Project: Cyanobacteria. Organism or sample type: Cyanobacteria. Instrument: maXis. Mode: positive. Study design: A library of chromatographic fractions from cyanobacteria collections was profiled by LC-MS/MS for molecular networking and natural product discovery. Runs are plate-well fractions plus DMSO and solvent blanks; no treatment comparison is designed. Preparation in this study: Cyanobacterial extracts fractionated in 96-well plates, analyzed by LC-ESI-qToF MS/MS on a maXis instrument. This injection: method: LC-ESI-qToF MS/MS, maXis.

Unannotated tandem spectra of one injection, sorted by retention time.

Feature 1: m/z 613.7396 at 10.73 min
226.9503;227
291.0838;117
388.8871;132
554.7007;119
570.3739;123
591.3256;117
594.6302;115
600.9207;119
610.4170;115
610.8931;145
611.4222;999
611.8624;138
611.9165;379
613.7314;305

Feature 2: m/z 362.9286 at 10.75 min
90.9783;93
110.1519;93
122.0982;77
134.9783;77
158.9644;992
226.9523;999
227.9582;94
264.1437;80
293.1617;87
296.1025;87
360.3190;82
361.1474;103
361.2455;943
361.3266;77

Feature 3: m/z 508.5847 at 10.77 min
226.9571;103
271.3245;56
284.3267;61
291.1855;57
317.1591;63
371.1599;74
393.2194;69
439.1922;54
441.2889;56
466.1722;54
480.5203;56
506.3394;57
506.5582;84
508.5802;999

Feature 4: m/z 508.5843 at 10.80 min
135.0083;58
139.1458;56
184.8874;56
196.1052;51
210.2335;67
211.2041;54
243.9477;62
270.3044;59
310.8791;53
371.1598;83
373.2453;54
435.9080;58
506.5742;66
508.5778;999

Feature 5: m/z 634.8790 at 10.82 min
158.9632;326
226.9497;999
243.1714;156
294.9382;125
297.9852;135
362.9235;737
430.9128;778
498.8996;195
613.3942;366
617.3576;147
620.5739;143
631.5792;262
632.4457;264
632.5640;317

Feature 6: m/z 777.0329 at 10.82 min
194.9979;338
226.9511;299
309.2759;318
673.5327;283
689.5344;665
690.5351;267
762.6198;509
774.0243;537
774.5015;776
774.8765;553
775.1533;342
775.4734;458
775.5153;390
777.0220;999

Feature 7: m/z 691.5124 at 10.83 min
233.0864;131
251.0910;148
309.2743;170
430.9175;87
623.4042;89
631.4181;136
648.7009;88
672.4596;112
688.4755;999
688.9749;905
689.4758;627
689.6834;88
689.9843;189
691.5047;615

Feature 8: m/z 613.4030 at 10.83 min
109.1039;126
142.9362;137
158.9622;105
210.1441;107
371.2797;111
403.3136;118
526.8144;118
576.3868;109
578.8593;99
593.4030;105
610.5732;126
611.4244;999
611.7418;124
613.4050;480

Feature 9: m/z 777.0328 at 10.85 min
194.9987;224
216.9367;165
362.9227;280
522.5879;184
690.5449;187
730.6137;152
750.5082;152
750.7863;154
755.0341;162
762.6294;463
774.2980;157
774.8781;562
775.5018;285
777.0245;999

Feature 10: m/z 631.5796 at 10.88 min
158.9655;250
173.1561;120
225.0865;125
226.9530;526
278.7250;166
362.9277;442
430.9131;213
487.3248;120
526.7426;149
564.8567;138
628.4143;202
628.5807;129
628.7979;123
631.5745;999

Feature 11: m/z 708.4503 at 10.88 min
175.0887;463
226.9507;918
275.1421;455
309.2763;650
498.5283;503
622.3726;552
684.4246;528
686.7726;609
693.2612;495
704.8121;552
705.4948;674
706.4577;999
706.4941;503
708.4423;861

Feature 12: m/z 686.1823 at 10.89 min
155.1061;728
377.2042;900
411.2328;679
434.9036;740
594.3829;691
626.9023;864
642.1599;765
656.4583;728
666.3914;753
682.6209;765
683.4362;999
683.4926;925
684.4954;912
686.1871;691

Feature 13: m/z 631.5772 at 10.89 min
158.9630;235
226.9518;413
362.9266;338
412.2220;80
430.9129;267
454.8508;76
584.0562;79
592.3859;75
600.9258;75
627.7196;73
628.0685;88
628.4045;111
629.3923;133
631.5724;999

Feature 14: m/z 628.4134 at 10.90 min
226.9489;643
243.1700;524
340.1823;683
559.2280;623
570.4026;554
584.3832;850
592.1062;514
595.3779;584
609.6403;573
625.1298;504
625.3062;692
625.4485;999
625.9531;841
626.4641;554

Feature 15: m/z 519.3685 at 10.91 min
181.0544;30
270.3179;122
294.9972;29
296.0097;28
298.3354;56
407.2463;45
408.2385;33
455.3104;41
516.5056;72
516.5516;31
516.7835;29
517.3681;41
517.5150;61
519.3647;999

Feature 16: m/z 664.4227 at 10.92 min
158.9606;462
226.9480;999
308.2146;303
320.8690;361
362.9212;638
430.9183;739
618.3809;324
620.1536;287
631.6432;298
661.2584;383
661.4557;765
662.0887;542
662.6727;319
664.4219;569

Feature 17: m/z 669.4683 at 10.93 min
158.9651;232
226.9494;239
362.9216;236
363.9314;163
653.6638;153
657.4167;139
665.9484;168
666.4587;858
666.9617;999
667.1624;120
667.4600;373
667.5514;209
667.9586;133
669.4592;564

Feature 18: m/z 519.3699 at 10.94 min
135.0498;18
190.1214;17
270.3166;103
271.3163;24
327.2273;17
345.1137;16
407.2399;26
493.8727;17
496.3167;16
516.4101;19
516.5092;26
517.3665;57
517.5156;30
519.3658;999

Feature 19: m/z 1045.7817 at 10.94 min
158.9608;83
226.9511;255
362.9252;186
430.9153;178
505.3029;71
522.6001;84
523.6127;120
562.2664;91
567.9047;81
571.3288;68
697.0732;74
770.8519;116
975.0298;77
1045.7726;999

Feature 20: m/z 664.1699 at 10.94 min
226.9504;999
311.2989;871
362.9247;457
483.2773;378
498.9032;414
593.8083;400
607.6899;449
645.6429;435
659.5096;542
660.4790;414
661.0724;506
661.4609;592
661.7665;635
662.4093;493

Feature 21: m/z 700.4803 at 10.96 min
191.0691;100
226.9516;423
302.1341;113
320.1458;174
362.9265;153
430.9125;345
528.3310;150
566.8837;162
641.4533;103
664.1748;121
697.1948;138
698.1989;144
698.4945;111
700.4735;999

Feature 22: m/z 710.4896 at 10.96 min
158.9632;119
226.9482;143
374.2720;110
377.2010;166
406.2195;125
613.3438;112
675.1573;103
686.8085;105
690.0808;103
692.4416;139
693.1696;119
707.4786;107
708.1855;157
710.4828;999

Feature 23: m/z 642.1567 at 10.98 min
373.2596;143
539.2960;116
571.3344;116
575.4216;125
582.8631;114
593.3617;116
623.6470;121
629.6244;139
639.3190;156
639.4006;266
639.4570;152
639.9117;154
640.4434;999
642.1489;324

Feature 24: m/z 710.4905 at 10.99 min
226.9500;185
573.3947;129
641.9570;140
653.1780;129
674.9290;156
675.6788;133
686.7764;129
690.1659;138
697.1876;233
697.4303;190
706.6053;140
707.3199;147
708.4366;217
710.4852;999

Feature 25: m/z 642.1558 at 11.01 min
166.0967;153
210.1200;146
371.1649;212
373.2572;210
485.0337;176
499.8435;176
587.1166;151
598.1389;148
624.0656;166
630.0898;148
639.4154;189
640.4432;999
640.5825;158
642.1486;559

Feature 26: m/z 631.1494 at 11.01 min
187.0829;197
226.9502;999
331.2680;200
362.9276;204
430.8587;210
430.9135;853
473.3125;213
498.9006;299
588.7543;204
600.4252;305
606.3867;223
628.7457;280
629.4655;235
631.1425;544

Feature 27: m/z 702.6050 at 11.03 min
158.9652;138
226.9523;243
320.1504;85
430.9141;604
431.9215;105
498.8987;143
566.8898;148
588.3610;80
669.4604;228
669.9697;107
670.4624;95
700.4724;449
700.7490;72
702.5973;999

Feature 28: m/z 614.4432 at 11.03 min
142.9370;89
309.2747;86
390.1898;129
391.1855;90
463.2583;77
502.3164;79
571.3455;263
572.3477;89
596.1019;97
611.4233;177
611.9276;166
612.4193;163
612.9189;76
614.4375;999

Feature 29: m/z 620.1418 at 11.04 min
177.1112;289
255.3126;216
257.1505;198
352.8986;190
439.2636;205
493.2592;220
525.3865;262
563.1171;205
579.6215;209
616.4503;213
617.4241;376
617.4799;289
618.0610;198
620.1352;999

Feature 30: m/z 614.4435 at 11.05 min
142.9370;70
226.9483;80
356.0702;58
357.0607;71
390.1862;86
502.3180;142
558.3951;62
571.3378;95
598.3815;77
611.4213;205
611.9174;129
612.3152;61
612.4297;104
614.4371;999

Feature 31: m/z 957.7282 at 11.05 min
226.9535;266
227.9582;77
310.2765;72
430.8999;80
508.5695;69
522.5970;115
550.0101;86
818.6122;72
824.6240;75
886.0810;77
947.1667;109
953.6862;85
954.6747;151
957.7217;999

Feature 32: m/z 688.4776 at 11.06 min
504.2886;73
601.5793;69
631.7290;69
645.9014;76
653.1804;76
658.1109;75
662.4059;79
685.4178;85
685.4305;73
686.1709;76
686.4479;123
686.6661;90
686.7748;455
688.4688;999

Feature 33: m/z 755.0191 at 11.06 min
152.1661;116
309.2788;203
474.3752;192
480.3671;118
710.3746;211
712.3915;148
736.6151;310
737.6142;146
738.5965;161
751.5097;155
752.6031;571
753.4372;175
753.5092;255
755.0154;999

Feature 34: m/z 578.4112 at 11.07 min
140.8481;111
158.9610;139
226.9506;127
268.3028;103
275.1515;115
326.2969;95
364.1901;95
419.2285;127
439.1547;99
541.8552;101
575.4166;109
576.3776;268
576.4350;139
578.4072;999

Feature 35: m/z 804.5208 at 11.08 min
146.1178;143
226.9517;616
277.1740;125
362.9226;122
430.9178;131
498.9010;136
611.3047;116
769.1783;111
801.4979;109
801.5517;210
802.5619;165
802.5714;118
802.6333;127
804.5162;999

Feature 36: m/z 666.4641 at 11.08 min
226.9511;199
362.9255;212
430.9095;138
623.0663;82
635.9352;82
644.0869;86
648.4018;82
653.1378;144
663.1364;104
663.4557;91
664.1613;193
664.3326;105
664.4208;160
666.4595;999

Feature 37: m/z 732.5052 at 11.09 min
226.9502;392
338.2649;205
362.9280;172
430.9147;187
525.8192;114
566.8963;129
635.0640;113
703.4451;113
716.1204;108
729.5089;119
729.7777;153
730.7946;269
730.9572;121
732.5003;999

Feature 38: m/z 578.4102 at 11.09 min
226.9474;155
307.2166;158
363.1728;120
419.2352;127
420.2434;87
475.3037;132
520.3533;196
521.3606;107
545.2740;97
575.8794;91
576.1001;110
576.4011;201
576.8811;200
578.4042;999

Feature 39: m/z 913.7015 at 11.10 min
226.9489;89
495.5741;49
523.5973;39
617.3726;36
676.5681;42
702.6328;37
707.3032;41
892.2637;43
892.8819;43
909.6159;85
910.6103;77
910.6734;69
911.6450;92
913.6932;999

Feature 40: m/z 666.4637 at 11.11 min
158.9668;170
226.9488;475
294.9395;166
362.9286;143
498.9034;146
631.1492;134
631.8790;143
663.9167;134
664.4044;155
664.4141;175
664.4490;284
664.6765;215
664.9272;134
666.4612;999

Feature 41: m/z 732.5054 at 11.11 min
226.9520;482
309.2797;124
338.2639;282
362.9272;147
430.9117;258
498.8901;142
566.8888;124
687.4379;105
704.1949;121
719.1911;107
730.4570;195
730.5164;131
730.8121;193
732.4955;999

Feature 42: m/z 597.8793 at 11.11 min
158.9650;429
226.9527;251
282.3138;352
309.2849;263
329.2356;230
362.9256;263
430.9149;538
448.3038;235
497.2808;404
498.2796;344
553.3334;303
583.3251;226
595.3770;251
597.8732;999

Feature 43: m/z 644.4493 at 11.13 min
226.9493;180
402.2549;96
435.3220;87
609.3735;90
614.0587;100
640.9440;243
641.4451;288
641.9662;98
642.0661;87
642.1712;179
642.4116;120
642.7397;174
642.9244;114
644.4456;999

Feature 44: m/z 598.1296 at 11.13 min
158.9608;868
226.9511;999
362.9288;640
430.9105;666
492.5525;424
562.3795;418
566.8713;438
594.6390;392
595.3853;398
596.0269;379
596.3304;418
596.3822;829
596.6278;516
598.1213;718

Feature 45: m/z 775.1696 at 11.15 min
188.1074;94
226.9497;255
309.2811;97
362.9344;94
445.6918;84
671.9031;82
687.5109;149
689.5226;129
703.6030;110
771.6219;116
772.5717;101
773.5067;148
773.5463;113
775.1649;999

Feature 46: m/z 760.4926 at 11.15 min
195.0020;223
226.9537;328
352.8969;209
488.8726;182
522.6028;206
545.4874;157
723.9850;195
739.6331;201
756.6487;171
757.4619;206
757.5318;264
757.6407;168
758.4915;195
760.4898;999

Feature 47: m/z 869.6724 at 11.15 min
226.9521;183
362.9205;57
430.9073;89
533.2521;101
534.2510;52
592.2655;91
593.2736;291
594.2762;70
865.5992;71
866.6161;87
866.6757;69
867.5718;62
867.6784;69
869.6700;999

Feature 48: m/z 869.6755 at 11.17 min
226.9508;174
430.9132;98
533.2531;87
534.2758;64
566.8888;53
592.2665;149
593.2729;275
735.6105;63
760.5026;54
775.1605;71
865.5742;60
866.6659;71
867.5675;84
869.6675;999

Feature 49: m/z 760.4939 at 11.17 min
498.9016;114
522.5949;215
571.0339;118
677.9359;108
696.4428;114
721.4280;116
756.5206;249
757.0345;151
757.5501;450
758.4484;123
758.5468;308
758.7033;133
758.9677;120
760.4895;999

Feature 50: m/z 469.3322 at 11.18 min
146.1201;92
242.2906;384
243.2826;105
249.0680;92
270.3155;74
450.4810;98
466.3223;167
466.5333;850
466.8104;102
467.3237;113
467.3952;78
467.4747;123
467.5357;657
469.3293;999

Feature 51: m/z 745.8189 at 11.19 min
336.9281;62
591.8736;68
657.4161;71
676.5756;96
677.5947;89
692.6723;71
709.4624;127
740.4396;64
742.9813;73
743.4805;67
743.5612;64
743.8092;152
744.1571;112
745.8140;999

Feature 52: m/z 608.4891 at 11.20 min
164.9277;57
166.0887;54
204.1414;61
210.9264;50
326.3084;82
362.9135;76
565.1104;59
571.3396;75
584.3783;58
605.4240;71
605.5302;68
605.7000;57
606.4026;79
608.4822;999

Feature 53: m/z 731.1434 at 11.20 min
226.9531;249
362.9223;110
420.8917;107
430.9154;104
467.3680;121
566.8895;95
613.9011;97
685.9258;95
686.4261;103
727.4465;112
727.5032;134
728.0035;143
729.4850;143
731.1345;999

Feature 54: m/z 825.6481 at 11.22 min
195.0020;69
226.9544;65
569.3918;60
649.4257;53
675.4517;55
692.8349;72
764.4285;53
775.1721;54
787.5201;52
821.4777;88
821.5539;115
822.5824;93
823.5449;143
825.6425;999

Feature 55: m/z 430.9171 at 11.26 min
105.0742;63
158.9630;350
163.1117;57
165.0910;127
178.0921;65
184.8888;58
189.1487;66
203.1023;60
219.1364;101
226.9516;999
362.9350;67
383.2997;58
429.3136;152
429.3721;276

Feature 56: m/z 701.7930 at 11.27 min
158.9647;200
226.9528;370
362.9270;152
430.9156;315
498.8972;165
566.8878;197
591.3716;94
665.4393;86
698.4807;450
698.9882;165
699.4838;306
699.7985;117
700.1299;89
701.7825;999

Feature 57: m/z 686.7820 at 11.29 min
395.2280;84
533.1822;71
600.4087;71
622.4807;87
652.4570;84
656.8967;84
657.0089;77
666.7701;73
670.6564;69
683.4286;240
683.4734;97
684.4329;125
685.1132;85
686.7766;999

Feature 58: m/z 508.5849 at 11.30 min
158.9610;61
216.9278;53
239.2344;54
270.3072;54
329.1057;52
370.9080;50
375.2511;62
440.1466;60
461.4011;52
469.3244;111
505.3716;62
506.3524;51
506.5634;72
508.5826;999

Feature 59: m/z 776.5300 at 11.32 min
226.9488;263
522.5928;175
687.5168;222
701.4487;209
716.4724;180
730.7994;200
731.1404;393
731.4623;184
774.0361;189
774.5054;249
774.5872;456
774.8849;314
774.9881;173
776.5234;999

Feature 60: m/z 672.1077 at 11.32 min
226.9513;326
373.2112;89
391.1999;121
482.5304;87
498.9054;128
591.3646;131
647.7238;87
653.4084;131
668.4611;125
669.4669;502
669.7347;156
669.9647;683
670.4637;291
672.0991;999

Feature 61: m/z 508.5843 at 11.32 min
195.1370;55
226.9680;58
256.2928;55
285.2068;55
292.0693;57
371.1683;85
441.3470;57
442.3550;55
469.3340;92
471.2542;55
479.2664;58
505.3351;61
506.5794;58
508.5788;999

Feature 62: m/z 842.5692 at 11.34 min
158.9621;116
223.1410;118
226.9505;331
294.9349;291
309.2816;116
362.9248;235
430.9153;319
566.8875;235
609.8953;120
702.8665;220
774.5885;137
839.5410;231
840.6083;124
842.5593;999

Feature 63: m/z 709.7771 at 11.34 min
226.9511;103
644.9362;100
665.1284;89
684.7776;94
686.7761;524
687.1121;999
687.4453;274
705.4579;136
706.5525;135
707.0961;107
707.4673;123
707.5607;130
707.6142;88
707.9335;146

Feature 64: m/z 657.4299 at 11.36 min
252.8763;128
310.2812;82
352.3601;90
377.2039;182
524.8277;100
538.3175;100
538.3498;84
569.3726;85
618.6340;93
638.0866;90
654.4993;94
654.5987;206
655.4915;93
657.4269;999

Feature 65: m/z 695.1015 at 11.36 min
226.9570;239
362.9284;213
556.8533;211
672.0955;670
672.4341;999
672.7690;419
673.1078;589
691.4557;294
691.7656;159
692.0947;277
692.4458;308
692.7670;284
693.0918;315
693.4604;230

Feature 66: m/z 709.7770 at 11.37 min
352.8183;215
372.1675;250
586.6893;225
614.6945;218
615.3593;215
657.7626;260
672.8120;264
686.7689;778
687.1085;999
687.4462;735
687.7759;556
688.1020;274
706.4864;408
707.4744;373

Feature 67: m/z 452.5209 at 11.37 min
125.1336;82
180.9823;65
182.8987;62
256.2702;60
261.0161;62
317.1237;62
329.7015;111
385.1642;65
387.1780;70
413.2648;126
449.3672;62
450.2386;119
450.3526;146
452.5187;999

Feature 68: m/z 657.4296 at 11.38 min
226.9514;34
320.8666;42
524.8268;31
591.3652;35
613.3808;48
634.5833;32
635.4709;36
640.8848;35
642.1210;30
654.3743;45
655.4044;39
655.5003;32
655.7562;88
657.4263;999

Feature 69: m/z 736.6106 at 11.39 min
226.9520;337
340.2814;684
430.9082;243
522.4420;147
634.5010;145
716.0625;132
716.1229;158
716.4546;318
716.8007;280
719.6057;156
732.4955;287
732.9986;259
733.5086;262
736.6011;999

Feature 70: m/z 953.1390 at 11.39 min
226.9547;80
309.2797;82
388.8716;63
430.9129;59
634.8841;56
747.0234;55
771.4655;59
917.0898;70
922.8234;58
949.5737;72
950.1488;81
950.6196;108
951.6174;83
953.1302;999

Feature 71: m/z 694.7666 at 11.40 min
377.2042;117
555.4182;123
600.0193;117
672.0981;655
672.4353;999
672.7669;466
673.1128;450
673.4332;156
676.1559;117
691.4583;181
691.5278;196
691.7771;158
692.8133;175
694.7704;327

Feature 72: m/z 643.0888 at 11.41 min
158.9615;126
439.2557;129
472.2447;102
531.3699;120
560.8459;142
587.3560;120
611.4241;162
618.0623;102
639.4647;180
640.4358;353
640.9495;310
641.0978;211
641.4406;175
643.0862;999

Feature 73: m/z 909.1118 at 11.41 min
226.9536;166
277.1957;82
309.2773;110
362.9292;234
430.9149;150
498.8996;88
634.8803;106
770.8588;88
771.8538;82
905.5767;95
906.8165;95
907.2474;93
907.6084;161
909.1086;999

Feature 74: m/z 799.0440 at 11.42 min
226.9524;211
362.9327;114
430.9211;110
498.9033;110
746.1526;112
775.1895;137
795.5313;120
796.5047;124
796.5521;141
796.6510;149
797.1807;112
797.4635;180
797.5320;277
799.0374;999

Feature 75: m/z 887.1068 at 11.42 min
158.9654;126
191.1798;104
333.2854;83
362.9210;105
430.9215;99
495.5636;89
719.8921;81
752.4896;97
763.8036;86
767.9999;84
819.9868;81
883.5525;136
884.6833;118
887.0986;999

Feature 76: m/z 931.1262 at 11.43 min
133.0862;27
226.9534;56
309.2751;34
430.9077;30
767.4979;28
826.8442;27
845.5099;30
868.8361;39
881.4509;46
907.6007;29
928.1364;36
928.6605;85
929.5421;33
931.1202;999

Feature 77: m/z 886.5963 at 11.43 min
158.9613;35
310.2837;53
430.9106;46
470.9827;34
624.7925;35
716.4523;35
716.8021;45
786.2048;46
857.9491;46
863.8109;40
883.8166;34
884.1035;37
884.6130;58
886.5907;999

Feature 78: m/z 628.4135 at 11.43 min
226.9493;53
311.2975;61
371.2182;61
400.3189;51
510.3356;52
525.8250;57
569.3532;56
591.9122;50
609.1413;81
609.3984;56
613.4100;52
625.6324;75
626.4918;71
628.4102;999

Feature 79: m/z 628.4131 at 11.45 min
216.9262;44
233.1189;32
309.2762;40
395.2352;33
560.8594;59
569.3554;51
613.8804;75
624.6464;37
625.6293;41
625.6932;35
626.4205;73
626.4945;61
626.7511;81
628.4090;999

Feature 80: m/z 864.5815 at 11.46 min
198.9808;46
309.2765;87
430.9256;35
494.5611;31
495.5580;43
714.4478;46
715.4329;43
726.4577;30
774.4818;30
842.7870;31
860.5477;32
862.6019;56
862.8713;59
864.5764;999

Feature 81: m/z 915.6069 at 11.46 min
226.9540;140
362.9185;80
760.1453;79
783.4287;74
850.5107;92
886.0591;86
886.5935;135
887.0932;201
912.0964;106
912.6815;93
913.5809;96
913.6916;276
913.9773;76
915.5981;999

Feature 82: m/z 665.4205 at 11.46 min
362.9281;174
430.9104;178
571.6731;151
613.3890;172
642.7500;999
643.0873;512
643.4184;357
643.7549;371
644.0671;157
644.1011;273
662.7446;204
663.0889;151
663.4421;155
665.4189;338

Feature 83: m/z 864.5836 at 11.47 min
226.9515;43
309.2860;43
495.5765;51
706.1945;29
716.1388;27
773.1484;29
860.5443;28
861.4934;32
861.5662;49
862.1122;63
862.5454;28
862.6070;53
862.6759;37
864.5790;999

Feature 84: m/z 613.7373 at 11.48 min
226.9488;48
310.2945;47
373.2158;82
517.6941;53
525.2923;53
538.8376;47
547.3483;65
569.3478;47
578.5978;53
611.4213;150
611.6964;54
611.9260;143
612.0824;75
613.7347;999

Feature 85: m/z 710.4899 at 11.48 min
336.9209;127
362.9248;172
628.4311;118
663.4068;103
686.7791;275
687.1179;357
687.4491;153
693.1255;105
707.1199;142
707.4635;118
707.5294;112
707.9612;144
708.9639;199
710.4832;999

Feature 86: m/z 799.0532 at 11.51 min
158.9627;81
226.9517;215
309.2787;70
430.9117;68
566.8846;149
601.6932;70
620.4930;63
733.4775;71
752.8447;63
775.1746;151
796.6064;117
797.1581;100
797.5386;65
799.0433;999

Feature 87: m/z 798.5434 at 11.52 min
166.0893;41
226.9506;72
309.2834;33
648.4120;50
648.9089;47
733.4916;38
734.8325;32
775.1608;40
775.4982;31
775.8278;28
796.0722;32
796.4843;26
796.5599;60
798.5372;999

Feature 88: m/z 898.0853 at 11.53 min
165.0932;86
226.9473;192
362.9296;151
793.3293;86
827.6987;114
864.5792;570
865.0809;356
865.5818;306
872.9352;95
894.5754;235
895.0717;311
895.5678;151
895.6752;235
898.0770;999

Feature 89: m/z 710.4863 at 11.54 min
226.9528;112
290.1312;70
599.0601;74
607.3973;93
616.3757;74
656.4136;74
686.7862;158
687.1052;213
687.7725;155
690.0952;73
692.7794;80
706.7653;97
707.4623;124
710.4843;999

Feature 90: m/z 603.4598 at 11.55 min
158.9621;154
226.9493;102
291.1901;123
579.7093;75
584.0520;179
584.3831;158
584.7154;186
585.0203;147
599.7205;183
600.0549;113
600.4069;179
600.9221;122
601.4170;174
603.4573;999

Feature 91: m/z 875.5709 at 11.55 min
158.9651;171
226.9496;244
362.9260;140
842.0665;158
842.5645;460
843.0669;465
843.5834;250
869.1895;185
871.5676;194
872.5672;465
873.0601;198
873.5717;670
874.0638;266
875.5685;999
